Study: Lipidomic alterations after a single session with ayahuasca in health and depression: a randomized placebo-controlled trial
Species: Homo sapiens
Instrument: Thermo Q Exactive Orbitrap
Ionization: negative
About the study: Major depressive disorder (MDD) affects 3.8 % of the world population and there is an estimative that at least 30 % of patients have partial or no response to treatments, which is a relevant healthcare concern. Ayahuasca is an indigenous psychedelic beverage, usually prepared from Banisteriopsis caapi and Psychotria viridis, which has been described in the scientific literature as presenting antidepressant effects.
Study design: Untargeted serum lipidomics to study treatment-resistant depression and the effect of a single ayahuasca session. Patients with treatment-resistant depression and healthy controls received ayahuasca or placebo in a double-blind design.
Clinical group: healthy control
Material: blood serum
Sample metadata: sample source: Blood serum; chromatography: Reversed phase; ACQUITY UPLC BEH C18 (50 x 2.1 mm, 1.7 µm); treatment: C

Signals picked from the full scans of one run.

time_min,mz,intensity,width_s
13.51,429.2489,2.2e5,15
13.51,365.1371,2.1e5,22
13.51,140.9721,2.0e5,16
13.51,173.0452,1.8e5,3
13.51,417.2494,1.8e5,13
13.51,381.3375,1.5e5,4
13.52,756.9956,4.1e5,15
13.52,494.2243,3.7e5,13
13.52,601.0052,3.3e5,17
13.52,445.2439,3.2e5,14
13.52,419.2650,2.7e5,14
13.52,419.2286,2.4e5,14
13.52,492.2454,2.3e5,8
13.52,421.0508,2.1e5,12
13.52,461.2392,1.7e5,13
13.52,377.2181,1.6e5,15
13.52,285.1345,1.6e5,16
13.52,610.3076,1.4e5,7
13.53,600.0090,4.9e5,15
13.53,219.9989,3.6e5,15
13.53,375.2023,3.5e5,13
13.53,371.2075,2.8e5,16
13.53,683.5943,2.5e5,7
13.53,589.3594,2.4e5,4
13.53,403.2335,2.1e5,13
13.53,391.1974,2.1e5,11
13.53,259.1552,2.1e5,15
13.53,510.2547,2.1e5,7
13.53,838.9988,2.0e5,7
13.53,517.3008,2.0e5,7
13.53,347.1711,1.8e5,7
13.53,491.2862,1.4e5,8
13.53,257.1758,1.4e5,10
13.53,461.3125,1.4e5,11
13.54,204.0264,4.4e5,6
13.54,189.9795,3.0e5,21
13.54,157.0355,2.9e5,23
13.56,234.9756,4.7e5,27
13.56,660.5529,3.7e5,15
13.56,445.2078,2.2e5,4
13.56,774.9764,1.5e5,6
13.57,433.2080,2.5e5,11
13.57,525.2474,1.8e5,5
13.57,457.2807,1.7e5,13
13.57,127.9964,1.7e5,20
13.57,315.1810,1.6e5,12
13.57,471.2597,1.6e5,7
13.57,461.2759,1.6e5,11
13.57,566.2811,1.5e5,5
13.58,345.1555,3.4e5,12
13.58,451.2104,2.6e5,13
13.58,343.1760,2.6e5,15
13.58,389.2179,2.2e5,11
13.58,433.2442,2.0e5,11
13.58,236.9714,1.9e5,17
13.58,129.9757,1.9e5,7
13.58,575.3427,1.7e5,4
13.58,187.1338,1.3e5,13
13.59,340.2032,3.1e5,7
13.59,467.3130,3.1e5,4
13.59,403.1970,2.4e5,17
13.59,225.1133,2.0e5,10
13.59,275.1500,1.9e5,13
13.59,409.1635,1.7e5,9
13.59,545.3323,1.4e5,4
13.59,492.2087,1.4e5,5
13.61,344.0382,4.1e5,18
13.61,357.1917,4.0e5,15
13.61,531.3171,2.5e5,8
13.61,375.2386,2.1e5,14
13.61,361.1869,2.1e5,10
13.61,496.2401,1.7e5,7
13.61,550.2506,1.6e5,4
13.61,467.2879,1.5e5,7
13.61,301.1293,1.4e5,18
13.61,224.0229,1.4e5,10
13.62,209.9689,2.8e5,12
13.62,333.1916,1.9e5,9
13.62,241.1444,1.9e5,10
13.62,146.0246,1.3e5,5
13.62,470.2782,1.0e5,6
13.62,116.9207,9.2e4,9
13.63,125.8997,3.2e5,13
13.63,473.2752,3.0e5,20
13.63,301.1654,2.3e5,14
13.63,533.2961,2.0e5,7
13.63,594.3133,1.6e5,3
13.63,379.9880,1.6e5,7
13.63,541.0032,1.4e5,10
13.63,411.1785,1.2e5,7
13.64,447.2234,2.4e5,7
13.64,361.9799,1.8e5,4
13.64,165.0556,8.8e4,9
13.65,136.8630,3.4e5,13
13.65,127.8972,1.9e5,10
13.65,501.2701,1.4e5,4
13.67,141.0112,3.7e5,14
13.67,241.0564,1.0e5,4
13.68,383.9835,1.8e5,5
13.68,359.0838,1.2e5,5
